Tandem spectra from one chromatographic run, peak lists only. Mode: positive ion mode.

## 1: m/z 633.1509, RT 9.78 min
158.9631 , 0.15
226.9502 , 0.68
227.9484 , 0.08
294.9349 , 0.12
302.8775 , 0.09
320.9826 , 0.09
362.9260 , 0.30
425.8933 , 0.09
430.9158 , 0.61
498.9062 , 0.14
566.8889 , 0.09
571.7405 , 0.09
598.4165 , 0.21
599.9252 , 0.09
600.8562 , 0.08
614.3631 , 0.08
631.4348 , 0.20
633.1502 , 1.00

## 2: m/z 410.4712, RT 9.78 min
158.9711 , 0.10
166.0104 , 0.07
174.9046 , 0.08
178.8220 , 0.09
187.2252 , 0.07
211.1243 , 0.07
266.0447 , 0.07
287.2043 , 0.05
362.7957 , 0.07
371.1686 , 0.05
372.3430 , 0.07
372.9731 , 0.07
408.1653 , 0.05
410.4708 , 1.00

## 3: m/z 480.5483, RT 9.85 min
115.0742 , 0.03
187.1843 , 0.03
232.1172 , 0.03
269.9284 , 0.03
279.1914 , 0.47
281.0275 , 0.03
295.0381 , 0.04
329.2473 , 0.03
351.2020 , 0.03
369.2040 , 0.04
381.9479 , 0.03
409.3114 , 0.03
417.3884 , 0.04
440.1404 , 0.04
443.0513 , 0.03
478.2327 , 0.05
478.5343 , 0.04
480.5491 , 1.00

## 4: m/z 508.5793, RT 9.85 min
226.9511 , 0.07
256.2571 , 0.05
256.3037 , 0.06
271.1430 , 0.05
284.2935 , 0.05
285.3280 , 0.05
397.2196 , 0.05
442.8586 , 0.05
492.5433 , 0.09
506.5642 , 0.10
508.5815 , 1.00

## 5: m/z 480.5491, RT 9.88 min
125.1273 , 0.04
226.9492 , 0.04
256.2822 , 0.04
263.1563 , 0.05
279.1948 , 0.38
280.1942 , 0.15
281.1974 , 0.04
330.2480 , 0.04
331.1710 , 0.05
386.7704 , 0.04
415.7832 , 0.05
439.1388 , 0.04
440.1309 , 0.03
459.9839 , 0.05
466.7661 , 0.04
478.2413 , 0.05
480.5493 , 1.00

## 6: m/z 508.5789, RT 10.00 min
131.0085 , 0.04
152.1493 , 0.04
238.9046 , 0.05
254.2801 , 0.04
256.2654 , 0.07
268.3161 , 0.05
285.3321 , 0.05
306.8993 , 0.04
336.7956 , 0.05
437.2440 , 0.04
457.8324 , 0.05
482.1842 , 0.04
493.5262 , 0.04
493.5836 , 0.05
504.1147 , 0.05
506.2754 , 0.05
506.5845 , 0.04
508.5799 , 1.00

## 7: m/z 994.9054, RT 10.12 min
226.9570 , 0.05
270.3176 , 0.02
430.9172 , 0.02
450.8524 , 0.02
495.9021 , 0.02
496.2967 , 0.02
520.5759 , 0.02
522.5974 , 1.00
523.6000 , 0.43
524.6057 , 0.16
525.6118 , 0.04
672.8601 , 0.02
719.8586 , 0.02
895.7297 , 0.02
909.2156 , 0.02
943.7644 , 0.02
961.6599 , 0.02
994.9041 , 0.09

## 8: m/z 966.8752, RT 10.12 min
226.9533 , 0.07
248.0372 , 0.04
285.3011 , 0.03
417.3598 , 0.04
430.9234 , 0.03
494.3697 , 0.04
494.5661 , 1.00
495.2981 , 0.37
495.5666 , 0.42
496.3033 , 0.17
496.5768 , 0.07
497.3303 , 0.04
498.5472 , 0.03
696.8468 , 0.04
864.8725 , 0.04
878.7651 , 0.04
901.8160 , 0.03
966.8730 , 0.07

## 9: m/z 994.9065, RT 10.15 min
226.9463 , 0.07
362.1920 , 0.04
451.3718 , 0.07
453.4030 , 0.05
456.8322 , 0.06
520.3777 , 0.05
522.5941 , 1.00
522.6868 , 0.05
523.5153 , 0.05
523.5986 , 0.35
524.6083 , 0.15
524.8368 , 0.04
569.3806 , 0.07
570.3927 , 0.06
601.1961 , 0.04
724.3729 , 0.06
917.2003 , 0.04
994.9094 , 0.14

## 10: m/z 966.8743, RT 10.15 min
172.1144 , 0.08
199.8350 , 0.07
220.9347 , 0.06
242.9192 , 0.06
254.1898 , 0.07
288.9189 , 0.09
352.8851 , 0.07
494.5643 , 1.00
495.2923 , 0.22
495.3511 , 0.07
495.5633 , 0.40
496.5719 , 0.07
497.3110 , 0.07
513.3145 , 0.07
579.2874 , 0.07
800.8140 , 0.06
892.3970 , 0.10
966.8702 , 0.18

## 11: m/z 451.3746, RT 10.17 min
135.0546 , 0.07
175.0326 , 0.05
180.9780 , 0.05
228.2388 , 0.05
348.2931 , 0.06
353.0340 , 0.08
362.0890 , 0.05
381.2863 , 0.04
413.2671 , 0.11
451.3737 , 1.00

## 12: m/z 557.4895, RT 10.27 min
226.9527 , 0.10
279.1905 , 0.59
280.1978 , 0.16
283.9796 , 0.05
288.9156 , 0.07
306.8964 , 0.06
352.9077 , 0.06
362.9176 , 0.05
376.8861 , 0.08
398.8865 , 0.05
419.4702 , 0.06
431.1932 , 0.05
489.7838 , 0.06
524.3656 , 0.05
554.8628 , 0.09
555.5165 , 0.06
555.8439 , 0.09
557.4860 , 1.00

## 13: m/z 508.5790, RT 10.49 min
184.8920 , 0.03
226.9480 , 0.03
235.0376 , 0.02
256.2660 , 0.02
270.3238 , 0.02
288.9302 , 0.03
302.9850 , 0.02
306.8930 , 0.03
325.1541 , 0.03
346.7851 , 0.02
404.7983 , 0.02
451.8170 , 0.03
466.5307 , 0.02
471.1117 , 0.02
478.5715 , 0.02
493.1541 , 0.02
506.5685 , 0.02
508.5817 , 1.00

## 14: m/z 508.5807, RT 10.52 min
158.9638 , 0.03
172.1046 , 0.02
256.2598 , 0.06
257.2653 , 0.02
261.8829 , 0.03
284.2906 , 0.02
285.3011 , 0.03
298.3395 , 0.03
326.3357 , 0.03
411.3718 , 0.03
420.8152 , 0.02
476.6659 , 0.02
489.7782 , 0.02
492.7957 , 0.03
497.0952 , 0.03
498.9697 , 0.03
506.5692 , 0.03
508.5809 , 1.00

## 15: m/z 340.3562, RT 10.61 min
114.0985 , 0.06
135.0531 , 0.06
184.8973 , 0.04
198.1821 , 0.08
241.1367 , 0.05
253.8769 , 0.06
269.2980 , 0.05
301.0757 , 0.07
303.3074 , 0.05
338.3452 , 0.08
340.3574 , 1.00

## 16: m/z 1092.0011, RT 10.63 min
130.0714 , 0.08
226.9538 , 0.20
238.9104 , 0.08
279.1908 , 0.26
280.1961 , 0.14
294.9437 , 0.09
362.9212 , 0.10
542.9072 , 0.08
557.4177 , 0.09
557.4918 , 1.00
558.4947 , 0.47
559.5135 , 0.13
600.9645 , 0.11
927.8797 , 0.09
980.7842 , 0.09
1017.8607 , 0.09
1028.7482 , 0.10
1049.2585 , 0.08

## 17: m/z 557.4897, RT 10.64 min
57.9615 , 0.01
158.9645 , 0.01
197.0926 , 0.01
200.9506 , 0.01
218.9196 , 0.01
226.9498 , 0.03
279.1918 , 0.32
280.1945 , 0.06
281.2018 , 0.02
294.9343 , 0.01
353.0941 , 0.02
362.9277 , 0.02
420.8863 , 0.01
502.8653 , 0.01
554.3726 , 0.02
554.8549 , 0.01
554.8635 , 0.01
557.4886 , 1.00

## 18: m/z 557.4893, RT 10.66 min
164.9212 , 0.01
206.9533 , 0.01
218.0473 , 0.01
226.2194 , 0.01
226.9522 , 0.02
269.1099 , 0.01
279.0075 , 0.01
279.1905 , 0.38
280.1956 , 0.08
294.9297 , 0.01
334.3099 , 0.01
352.8996 , 0.01
362.9167 , 0.01
369.7949 , 0.01
502.8957 , 0.01
554.8632 , 0.01
555.3478 , 0.02
557.4882 , 1.00

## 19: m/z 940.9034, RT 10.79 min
158.9668 , 0.12
226.9502 , 0.34
394.7961 , 0.09
430.7650 , 0.07
430.9095 , 0.12
438.5025 , 0.11
494.5558 , 0.13
522.5933 , 1.00
523.5913 , 0.31
524.5994 , 0.18
551.8130 , 0.07
620.4492 , 0.07
624.7897 , 0.07
626.7465 , 0.07
634.8754 , 0.16
702.8544 , 0.09
848.7151 , 0.08
876.4633 , 0.07

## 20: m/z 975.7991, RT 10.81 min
158.9630 , 0.09
226.9494 , 0.33
279.1901 , 0.84
280.1972 , 0.17
362.9205 , 0.07
430.9109 , 0.09
438.4963 , 0.07
441.2959 , 0.28
442.3007 , 0.07
466.5317 , 0.11
480.5398 , 0.13
523.5827 , 0.08
557.4885 , 1.00
558.4919 , 0.55
559.4907 , 0.07
702.8671 , 0.15
770.8533 , 0.08
838.8342 , 0.07

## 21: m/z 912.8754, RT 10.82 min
158.9613 , 0.09
226.9508 , 0.31
243.9529 , 0.08
308.8910 , 0.08
362.9303 , 0.10
369.8029 , 0.12
494.5630 , 1.00
495.5689 , 0.32
496.5725 , 0.24
522.5941 , 0.11
549.6959 , 0.09
549.7425 , 0.10
610.2868 , 0.09
706.9184 , 0.08
708.9731 , 0.08
832.2511 , 0.08
871.9536 , 0.09
911.1027 , 0.09

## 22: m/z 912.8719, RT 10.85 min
97.0970 , 0.06
226.9491 , 0.14
279.1934 , 0.10
281.1967 , 0.07
294.9345 , 0.06
376.2500 , 0.06
494.5616 , 1.00
495.5651 , 0.46
496.5798 , 0.14
524.6087 , 0.08
557.4866 , 0.12
570.4019 , 0.07
618.6652 , 0.07
630.8186 , 0.08
772.8522 , 0.07
779.8317 , 0.06
841.7072 , 0.06
881.2717 , 0.06

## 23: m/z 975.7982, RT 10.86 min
142.9460 , 0.05
226.9499 , 0.27
279.1923 , 0.54
280.1975 , 0.18
362.9307 , 0.05
430.9153 , 0.07
441.2979 , 0.17
442.3001 , 0.08
466.5451 , 0.05
495.5696 , 0.07
557.4896 , 1.00
558.4938 , 0.49
559.4987 , 0.14
702.8601 , 0.05
703.8481 , 0.05
770.8533 , 0.07
840.9420 , 0.06
971.7963 , 0.07

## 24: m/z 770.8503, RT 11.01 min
158.9635 , 0.39
226.9513 , 1.00
235.1239 , 0.09
236.1278 , 0.09
243.9434 , 0.09
252.8752 , 0.09
362.9269 , 0.11
430.9128 , 0.25
454.8419 , 0.10
456.8307 , 0.08
498.9069 , 0.21
499.9201 , 0.15
566.8886 , 0.23
634.8751 , 0.24
702.8689 , 0.14
704.3096 , 0.08
709.5756 , 0.09
728.3871 , 0.08

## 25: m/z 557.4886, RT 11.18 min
140.9587 , 0.08
261.0940 , 0.05
279.1930 , 0.26
284.9143 , 0.07
285.8087 , 0.06
313.2979 , 0.06
363.9334 , 0.06
423.9890 , 0.08
430.9103 , 0.07
491.0072 , 0.06
502.8668 , 0.07
512.9503 , 0.07
516.5047 , 0.05
518.5144 , 0.07
555.3289 , 0.09
555.5934 , 0.05
555.8568 , 0.08
557.4886 , 1.00

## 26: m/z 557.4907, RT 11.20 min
109.1026 , 0.09
128.9565 , 0.07
219.2014 , 0.09
227.9509 , 0.07
279.1944 , 0.26
280.1897 , 0.08
280.2030 , 0.07
298.9235 , 0.08
343.3419 , 0.08
354.8911 , 0.09
362.9313 , 0.08
444.8619 , 0.08
497.2758 , 0.07
498.2769 , 0.16
499.2790 , 0.13
513.3059 , 0.09
555.3605 , 0.12
557.4916 , 1.00

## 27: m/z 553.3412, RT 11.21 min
133.1006 , 0.11
144.9516 , 0.13
189.1634 , 0.09
226.2412 , 0.11
226.9495 , 0.11
239.0757 , 0.09
279.1928 , 0.35
282.3143 , 0.10
320.9604 , 0.10
441.2158 , 0.11
456.8300 , 0.10
497.2802 , 1.00
497.4003 , 0.10
498.2768 , 0.31
498.3818 , 0.11
499.2744 , 0.26
550.6315 , 0.24
551.6319 , 0.20

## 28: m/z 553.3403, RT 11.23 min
99.0783 , 0.04
113.1287 , 0.04
133.1144 , 0.05
162.9418 , 0.04
189.1617 , 0.04
226.9496 , 0.06
308.1158 , 0.04
441.2155 , 0.09
441.2945 , 0.05
457.3153 , 0.04
497.2780 , 1.00
498.2812 , 0.48
499.2837 , 0.09
500.2867 , 0.05
550.5565 , 0.05
550.6271 , 0.05
551.6337 , 0.05
551.8182 , 0.04

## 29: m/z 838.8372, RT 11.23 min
158.9613 , 0.28
226.9498 , 1.00
228.9557 , 0.16
265.1489 , 0.11
293.1977 , 0.17
362.9244 , 0.32
430.9098 , 0.35
496.9257 , 0.09
498.9116 , 0.18
566.8886 , 0.45
587.4557 , 0.10
634.8768 , 0.18
635.8890 , 0.11
636.8906 , 0.13
702.8606 , 0.30
704.8873 , 0.10
770.8464 , 0.25
796.9559 , 0.10

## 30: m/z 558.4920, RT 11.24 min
133.9839 , 0.43
141.9575 , 0.41
158.9612 , 0.47
161.9576 , 0.46
226.9470 , 0.66
279.1924 , 1.00
280.1983 , 0.51
328.9975 , 0.51
337.9311 , 0.38
352.8896 , 0.45
354.9037 , 0.48
419.0768 , 0.40
472.4765 , 0.63
490.8041 , 0.41
499.2848 , 0.73
516.5128 , 0.42
556.3392 , 0.46
556.8417 , 0.42

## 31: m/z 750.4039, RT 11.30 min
202.0510 , 0.07
226.9513 , 0.42
295.0565 , 0.11
362.9334 , 0.14
430.9158 , 0.15
447.9006 , 0.08
494.2178 , 0.07
494.5700 , 0.10
683.0349 , 0.07
685.4507 , 0.06
709.3794 , 1.00
710.3864 , 0.33
711.3747 , 0.51
712.3883 , 0.13
746.8506 , 0.13
747.8557 , 0.09
748.8556 , 0.08
750.4064 , 0.09

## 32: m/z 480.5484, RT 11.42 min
176.9377 , 0.03
204.9643 , 0.03
243.9507 , 0.07
253.8742 , 0.03
346.8007 , 0.03
382.0658 , 0.03
413.0056 , 0.03
439.1337 , 0.07
440.1332 , 0.03
441.1308 , 0.06
441.3041 , 0.06
442.3055 , 0.04
446.3138 , 0.03
450.7440 , 0.03
478.2337 , 0.06
478.3635 , 0.03
478.7510 , 0.05
480.5523 , 1.00

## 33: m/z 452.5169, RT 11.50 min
93.9168 , 0.07
190.9794 , 0.06
221.1474 , 0.06
226.9537 , 0.06
228.2613 , 0.08
252.8774 , 0.09
256.2595 , 0.06
267.1451 , 0.05
352.7936 , 0.05
386.1782 , 0.07
449.3767 , 0.06
449.4442 , 0.08
450.1956 , 0.08
450.3012 , 0.08
450.4152 , 0.05
450.4925 , 0.05
452.5161 , 1.00

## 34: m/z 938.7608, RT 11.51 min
158.9634 , 0.27
226.9491 , 1.00
228.9565 , 0.11
340.9628 , 0.11
362.9285 , 0.19
430.9271 , 0.14
494.5544 , 0.22
498.8931 , 0.10
522.6011 , 0.34
569.3702 , 0.15
592.8162 , 0.10
620.5026 , 0.11
623.4163 , 0.12
632.8792 , 0.10
634.8735 , 0.33
702.8610 , 0.10
770.8648 , 0.14
830.8051 , 0.13

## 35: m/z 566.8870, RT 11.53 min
148.1612 , 0.09
158.9630 , 0.37
226.9501 , 1.00
227.9556 , 0.14
259.0526 , 0.10
282.3300 , 0.09
294.9399 , 0.36
296.3691 , 0.09
362.9264 , 0.62
430.9132 , 0.42
431.1665 , 0.09
431.9125 , 0.12
497.2745 , 0.12
498.2846 , 0.09
520.5729 , 0.14
563.2952 , 0.14
564.5921 , 0.15
566.8848 , 0.11

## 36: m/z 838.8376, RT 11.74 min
158.9602 , 0.11
159.9626 , 0.07
226.9496 , 1.00
227.9521 , 0.10
233.0698 , 0.08
242.9288 , 0.07
291.1920 , 0.08
294.9376 , 0.18
332.2183 , 0.07
362.9160 , 0.19
430.9136 , 0.20
498.9003 , 0.13
566.8867 , 0.43
567.8854 , 0.08
587.3832 , 0.08
634.8746 , 0.23
702.8669 , 0.36
771.8410 , 0.08

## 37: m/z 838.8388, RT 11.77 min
158.9627 , 0.10
226.9508 , 1.00
227.9558 , 0.12
294.9357 , 0.17
362.9271 , 0.18
363.9377 , 0.08
430.7952 , 0.06
430.9104 , 0.30
498.9008 , 0.07
547.4657 , 0.07
566.8930 , 0.17
567.8981 , 0.08
634.2748 , 0.06
634.8747 , 0.32
702.8683 , 0.41
770.8394 , 0.10
774.6961 , 0.06
836.8494 , 0.06

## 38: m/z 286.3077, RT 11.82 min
67.9223 , 0.06
149.0148 , 0.06
184.8842 , 0.08
207.1329 , 0.07
209.1212 , 0.06
217.1083 , 0.06
218.9215 , 0.07
243.1363 , 0.06
244.1335 , 0.06
245.1796 , 0.07
252.9156 , 0.07
268.2934 , 0.07
284.2881 , 0.05
284.3291 , 0.22
286.3091 , 1.00

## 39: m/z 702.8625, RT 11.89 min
158.9830 , 0.17
226.9775 , 0.51
294.9672 , 0.04
362.9684 , 0.37
363.9665 , 0.06
364.9667 , 0.05
401.2632 , 0.05
430.9636 , 1.00
431.9647 , 0.12
432.9714 , 0.10
498.9559 , 0.26
523.6653 , 0.04
566.9514 , 0.14
567.9596 , 0.07
634.9424 , 0.11
666.4820 , 0.05
698.7327 , 0.04
700.0508 , 0.04

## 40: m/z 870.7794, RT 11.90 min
158.9802 , 0.32
216.9459 , 0.15
226.9777 , 1.00
294.9698 , 0.11
430.9604 , 0.42
431.4224 , 0.09
431.9524 , 0.12
498.9599 , 0.17
533.2946 , 0.09
561.8864 , 0.09
566.9556 , 0.25
568.0035 , 0.09
589.3096 , 0.09
593.3370 , 0.23
594.3323 , 0.10
634.9520 , 0.13
702.9454 , 0.14
867.6458 , 0.10

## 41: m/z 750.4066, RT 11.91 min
158.9810 , 0.02
226.9780 , 0.04
362.9647 , 0.02
430.9646 , 0.03
566.9532 , 0.03
655.4006 , 0.02
693.4322 , 0.02
694.4328 , 0.02
695.4324 , 0.01
696.4479 , 0.01
709.4654 , 1.00
710.4699 , 0.52
711.4648 , 0.46
712.4647 , 0.24
713.4734 , 0.07
727.4653 , 0.02
746.9267 , 0.04
748.8840 , 0.02

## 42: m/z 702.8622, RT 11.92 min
62.0699 , 0.08
147.1316 , 0.07
158.9824 , 0.37
226.9782 , 0.69
227.9770 , 0.06
230.9550 , 0.06
285.1298 , 0.07
345.1995 , 0.13
362.9722 , 0.37
369.2247 , 0.10
430.9649 , 1.00
477.2960 , 0.07
498.9543 , 0.29
499.9606 , 0.08
500.0162 , 0.07
566.9602 , 0.26
567.9688 , 0.07
573.1700 , 0.07

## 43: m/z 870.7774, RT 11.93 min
226.9774 , 1.00
260.7812 , 0.10
312.8774 , 0.09
362.9802 , 0.14
430.9627 , 0.17
498.9582 , 0.24
566.9576 , 0.16
570.5711 , 0.09
591.3316 , 0.14
592.3532 , 0.35
593.3392 , 0.16
594.3437 , 0.10
634.9449 , 0.11
676.6419 , 0.11
770.9465 , 0.10
787.1194 , 0.14
797.7654 , 0.10
830.4016 , 0.12

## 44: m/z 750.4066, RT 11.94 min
226.9535 , 0.03
430.9265 , 0.01
494.5710 , 0.02
693.3528 , 0.03
709.3844 , 1.00
710.3865 , 0.43
711.3834 , 0.49
712.3842 , 0.18
713.3851 , 0.03
746.8466 , 0.01
750.4109 , 0.01

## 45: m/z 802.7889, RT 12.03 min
158.9648 , 0.30
226.9500 , 1.00
270.9688 , 0.09
299.1165 , 0.10
363.9376 , 0.09
397.0381 , 0.10
430.9104 , 0.31
431.9271 , 0.14
443.8008 , 0.10
492.1632 , 0.09
498.9042 , 0.24
499.9029 , 0.11
566.8888 , 0.14
634.8774 , 0.11
636.8880 , 0.09
709.3719 , 0.10
760.3033 , 0.09
799.7343 , 0.13

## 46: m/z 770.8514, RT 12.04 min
147.1165 , 0.12
158.9636 , 0.54
226.9528 , 1.00
235.1306 , 0.10
291.2044 , 0.09
294.9388 , 0.12
345.1653 , 0.10
360.9449 , 0.13
362.9235 , 0.21
417.0078 , 0.12
418.0129 , 0.13
430.9151 , 0.38
473.0769 , 0.32
474.0833 , 0.10
498.9040 , 0.36
566.8863 , 0.48
634.8735 , 0.27
702.8551 , 0.18

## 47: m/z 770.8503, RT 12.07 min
158.9629 , 0.23
226.9510 , 1.00
237.0800 , 0.07
298.9791 , 0.08
345.1619 , 0.16
354.9679 , 0.08
360.9409 , 0.16
362.9270 , 0.26
417.0114 , 0.29
430.9106 , 0.37
431.9262 , 0.10
473.0759 , 0.22
474.0818 , 0.17
498.9008 , 0.46
566.8909 , 0.28
567.8942 , 0.08
634.8771 , 0.17
702.8621 , 0.13

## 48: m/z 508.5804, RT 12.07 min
226.9406 , 0.05
228.9530 , 0.03
256.3033 , 0.04
270.3215 , 0.04
284.2933 , 0.08
284.3470 , 0.04
298.3118 , 0.04
348.3647 , 0.03
370.1529 , 0.03
437.1594 , 0.04
441.2800 , 0.05
449.2772 , 0.04
492.5574 , 0.03
494.4802 , 0.04
505.5194 , 0.05
506.4000 , 0.03
508.5820 , 1.00

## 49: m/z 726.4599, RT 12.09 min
685.4368 , 1.00
686.4400 , 0.42
687.4436 , 0.10
688.4444 , 0.01
703.4456 , 0.01
726.4645 , 0.02

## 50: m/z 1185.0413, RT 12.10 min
226.9501 , 0.14
294.9389 , 0.05
312.3336 , 0.04
437.1846 , 0.07
463.1102 , 0.06
520.5338 , 0.06
522.5954 , 1.00
523.5998 , 0.37
523.7402 , 0.04
524.6074 , 0.06
525.6048 , 0.04
526.5377 , 0.06
685.4368 , 0.04
770.8285 , 0.06
1085.2852 , 0.05
1116.8801 , 0.06
1180.7939 , 0.05
1185.0428 , 0.14

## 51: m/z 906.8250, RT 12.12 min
158.9626 , 0.24
226.9509 , 1.00
249.1143 , 0.18
362.9292 , 0.27
430.9187 , 0.39
498.9048 , 0.18
504.2590 , 0.15
539.2539 , 0.16
565.2308 , 0.15
566.2490 , 0.34
566.8879 , 0.20
607.2613 , 0.18
634.8757 , 0.25
702.8612 , 0.27
770.8447 , 0.20
838.8383 , 0.16
903.5704 , 0.44
904.5583 , 0.23

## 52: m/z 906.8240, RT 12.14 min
158.9666 , 0.17
226.9536 , 1.00
227.9505 , 0.15
243.9484 , 0.17
294.9373 , 0.19
362.9282 , 0.42
430.9142 , 0.16
538.2598 , 0.35
575.2721 , 0.16
625.2694 , 0.27
634.8729 , 0.27
661.2984 , 0.23
702.8658 , 0.33
770.8608 , 0.33
771.8555 , 0.17
838.8342 , 0.16
903.5601 , 0.35
904.5712 , 0.25

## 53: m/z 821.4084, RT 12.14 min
159.1164 , 0.07
161.1059 , 0.14
162.1080 , 0.08
163.1003 , 0.07
226.9515 , 0.14
294.9333 , 0.08
301.2147 , 0.06
343.0822 , 0.06
362.9312 , 0.09
430.9160 , 0.07
431.9253 , 0.07
447.9513 , 0.06
583.8802 , 0.10
685.3770 , 0.06
685.4399 , 1.00
686.4426 , 0.36
687.4412 , 0.12
821.4049 , 0.10

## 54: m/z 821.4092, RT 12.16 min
121.0996 , 0.06
139.0843 , 0.05
158.9658 , 0.05
160.1092 , 0.06
161.1060 , 0.10
163.1198 , 0.06
226.9490 , 0.10
430.9071 , 0.05
431.0146 , 0.07
431.9159 , 0.07
524.3331 , 0.07
525.8746 , 0.06
685.4362 , 1.00
686.4408 , 0.34
687.4408 , 0.14
687.6660 , 0.06
703.4713 , 0.05
753.4444 , 0.05

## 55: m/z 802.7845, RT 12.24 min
136.1777 , 0.10
146.1875 , 0.33
159.0385 , 0.17
217.1933 , 0.10
227.0603 , 1.00
231.0475 , 0.10
295.0800 , 0.16
363.0933 , 0.30
431.1222 , 0.42
465.4444 , 0.10
499.1417 , 0.35
523.8610 , 0.15
534.7523 , 0.10
567.1760 , 0.13
573.1357 , 0.10
599.3856 , 0.10
763.2597 , 0.11
771.2225 , 0.10

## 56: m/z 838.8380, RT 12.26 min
87.0935 , 0.06
159.0392 , 0.08
227.0603 , 1.00
277.3073 , 0.07
295.0791 , 0.10
363.1003 , 0.19
431.1203 , 0.13
499.1386 , 0.09
499.2057 , 0.07
500.1403 , 0.08
549.7515 , 0.09
567.1615 , 0.34
584.7180 , 0.07
585.7309 , 0.12
635.1836 , 0.34
703.2072 , 0.26
704.1993 , 0.06
771.2242 , 0.11

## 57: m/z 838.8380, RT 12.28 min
141.1649 , 0.08
159.0033 , 0.19
227.0051 , 1.00
291.2624 , 0.15
295.0045 , 0.11
307.3166 , 0.07
363.0110 , 0.23
431.0132 , 0.23
499.0186 , 0.20
567.0211 , 0.18
582.2478 , 0.08
583.5706 , 0.13
585.5919 , 0.10
635.0239 , 0.17
637.0153 , 0.10
703.0345 , 0.28
704.0320 , 0.10
773.0526 , 0.09

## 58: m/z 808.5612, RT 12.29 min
146.1509 , 1.00
147.1554 , 0.21
148.1336 , 0.11
150.1635 , 0.07
159.0011 , 0.14
227.0043 , 0.52
363.0144 , 0.15
431.0156 , 0.13
431.3191 , 0.07
437.2594 , 0.08
495.6832 , 0.08
499.0215 , 0.11
553.6024 , 0.09
567.0234 , 0.08
572.6524 , 0.07
771.0305 , 0.15
806.8387 , 0.11
806.9295 , 0.21

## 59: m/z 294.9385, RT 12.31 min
159.0027 , 1.00
160.0039 , 0.06
160.1701 , 0.14
161.1794 , 0.06
227.0066 , 0.68
228.0061 , 0.06
293.1954 , 0.05

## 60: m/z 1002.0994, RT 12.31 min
159.0083 , 0.13
217.1700 , 0.08
227.0019 , 0.42
243.9968 , 0.08
295.0077 , 0.10
325.2570 , 0.08
333.1048 , 0.11
363.0170 , 0.17
410.7641 , 0.09
435.0156 , 0.09
467.6515 , 0.29
522.7246 , 1.00
523.7276 , 0.38
524.7318 , 0.12
592.9660 , 0.10
703.0524 , 0.14
839.0699 , 0.13
937.5741 , 0.12

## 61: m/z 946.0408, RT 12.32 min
156.1373 , 0.59
159.0015 , 0.95
218.9749 , 0.52
227.0059 , 1.00
242.9814 , 0.52
267.1746 , 0.52
269.0096 , 0.52
271.0474 , 0.53
341.0388 , 0.52
378.9681 , 0.59
459.2541 , 0.51
467.3993 , 0.54
557.0327 , 0.69
566.9992 , 0.60
608.4264 , 0.55
674.0446 , 0.53
695.0011 , 0.52
696.6498 , 0.53

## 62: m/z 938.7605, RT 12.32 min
65.0690 , 0.09
159.0036 , 0.09
227.0069 , 1.00
228.0091 , 0.18
277.2523 , 0.17
363.0127 , 0.30
393.0034 , 0.10
427.4304 , 0.09
431.0204 , 0.25
499.0243 , 0.15
522.7192 , 0.20
523.7234 , 0.13
567.0148 , 0.18
635.0350 , 0.28
703.0467 , 0.10
709.0090 , 0.08
772.0419 , 0.13
936.8011 , 0.15

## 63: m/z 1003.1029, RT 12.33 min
159.0423 , 0.06
227.0623 , 0.25
295.0822 , 0.04
363.1072 , 0.07
466.7619 , 0.13
467.7664 , 0.07
494.8040 , 0.06
495.8081 , 0.05
522.8525 , 1.00
523.8566 , 0.34
523.9369 , 0.04
524.8649 , 0.07
526.8064 , 0.05
703.2109 , 0.11
771.2212 , 0.07
839.2562 , 0.04
941.7866 , 0.04
954.3036 , 0.04

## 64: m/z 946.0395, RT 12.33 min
159.0401 , 0.05
201.0468 , 0.06
227.0614 , 0.19
287.1282 , 0.04
301.3331 , 0.04
431.1349 , 0.06
435.0988 , 0.05
466.7614 , 1.00
467.7648 , 0.29
468.7704 , 0.06
473.1369 , 0.05
522.8711 , 0.04
523.8503 , 0.04
582.7352 , 0.05
677.2034 , 0.05
729.1791 , 0.04
900.7355 , 0.05
915.7769 , 0.04

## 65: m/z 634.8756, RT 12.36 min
45.0717 , 0.09
159.0206 , 0.81
212.0757 , 0.08
227.0334 , 0.93
228.0362 , 0.11
232.2290 , 0.10
252.9707 , 0.09
295.0498 , 0.17
363.0592 , 1.00
365.0661 , 0.14
374.4443 , 0.09
406.4932 , 0.08
431.0696 , 0.97
499.0855 , 0.16
522.7878 , 0.09
567.1037 , 0.19
570.5688 , 0.09
632.6935 , 0.09

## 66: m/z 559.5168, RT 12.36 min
217.0005 , 0.51
221.0307 , 0.55
227.0335 , 1.00
251.2102 , 0.62
279.2903 , 0.92
280.3061 , 0.71
353.0349 , 0.95
355.0262 , 0.83
377.4124 , 0.56
423.0458 , 0.48
426.0319 , 0.58
431.0760 , 0.57
527.0203 , 0.62
533.0287 , 0.47
556.6885 , 0.47
557.5436 , 0.52
557.6898 , 0.97
557.7740 , 0.62

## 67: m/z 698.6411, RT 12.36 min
159.0201 , 0.31
165.1716 , 0.09
227.0330 , 1.00
261.2602 , 0.09
295.0464 , 0.32
363.0593 , 0.16
363.1099 , 0.10
364.0626 , 0.10
431.0714 , 0.73
431.1256 , 0.11
432.0708 , 0.13
495.5155 , 0.12
499.0830 , 0.21
566.6953 , 0.11
567.0952 , 0.15
627.6296 , 0.09
635.1008 , 0.12
696.9078 , 0.16

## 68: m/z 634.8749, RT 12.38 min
159.0194 , 0.67
167.0645 , 0.11
191.1428 , 0.10
227.0331 , 0.92
243.0201 , 0.10
295.0490 , 0.31
363.0557 , 1.00
364.0612 , 0.15
431.0667 , 0.56
432.0782 , 0.12
457.4216 , 0.11
466.6944 , 0.11
482.6938 , 0.13
499.0836 , 0.27
500.0880 , 0.10
567.0803 , 0.10
587.6207 , 0.10
632.6998 , 0.10

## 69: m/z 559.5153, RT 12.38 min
159.0209 , 0.30
228.0367 , 0.19
279.2917 , 0.27
289.2408 , 0.19
355.0229 , 0.20
363.0566 , 0.29
366.9425 , 0.17
421.0392 , 0.19
431.0705 , 0.27
465.5296 , 0.19
480.6859 , 0.31
526.5251 , 0.18
533.5510 , 0.21
556.5458 , 0.19
556.6647 , 0.22
557.6534 , 0.23
557.6880 , 1.00
557.7410 , 0.18

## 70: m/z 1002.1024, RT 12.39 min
159.0213 , 0.03
227.0323 , 0.16
229.0432 , 0.03
288.2124 , 0.04
363.0565 , 0.09
431.0738 , 0.08
457.0087 , 0.04
466.7004 , 0.18
467.7000 , 0.06
494.7250 , 0.10
495.7533 , 0.06
522.7861 , 1.00
523.7908 , 0.34
524.7941 , 0.12
607.4889 , 0.03
707.3677 , 0.04
839.1394 , 0.04
999.1312 , 0.04

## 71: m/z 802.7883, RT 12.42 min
136.1452 , 0.11
146.1523 , 0.11
150.1424 , 0.16
159.0003 , 0.11
200.9975 , 0.11
227.0078 , 1.00
228.0068 , 0.19
295.0107 , 0.10
343.2823 , 0.10
363.0145 , 0.33
388.9821 , 0.12
431.0165 , 0.39
476.0736 , 0.11
499.0237 , 0.34
503.5211 , 0.12
635.0302 , 0.14
771.0310 , 0.10
799.8261 , 0.15

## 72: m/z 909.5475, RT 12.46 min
158.9644 , 0.20
226.9499 , 1.00
362.9255 , 0.53
363.9292 , 0.10
430.9147 , 0.18
498.8972 , 0.13
566.8915 , 0.14
568.8948 , 0.11
609.2903 , 0.09
613.2409 , 0.10
634.8748 , 0.18
702.8618 , 0.22
703.8609 , 0.10
770.8470 , 0.19
904.5754 , 0.10
905.5733 , 0.15
906.5667 , 0.19
909.5529 , 0.30

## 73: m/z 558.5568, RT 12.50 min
158.9583 , 0.22
168.9506 , 0.20
208.9535 , 0.22
216.9227 , 0.32
218.9178 , 0.27
226.9508 , 0.82
279.1989 , 0.20
352.8915 , 0.40
353.8939 , 0.23
362.9249 , 0.32
422.8813 , 0.22
430.9028 , 0.27
516.0487 , 0.21
555.4305 , 0.22
555.5424 , 0.29
555.8411 , 0.21
556.3633 , 0.23
558.5579 , 1.00

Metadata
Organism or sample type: Cyanobacteria
Acquired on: maXis
Study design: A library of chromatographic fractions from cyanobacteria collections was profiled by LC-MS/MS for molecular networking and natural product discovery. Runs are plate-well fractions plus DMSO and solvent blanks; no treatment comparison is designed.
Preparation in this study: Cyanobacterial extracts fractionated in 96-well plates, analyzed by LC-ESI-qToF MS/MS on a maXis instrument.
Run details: method: LC-ESI-qToF MS/MS, maXis
Dataset: Cyanobacteria
MassIVE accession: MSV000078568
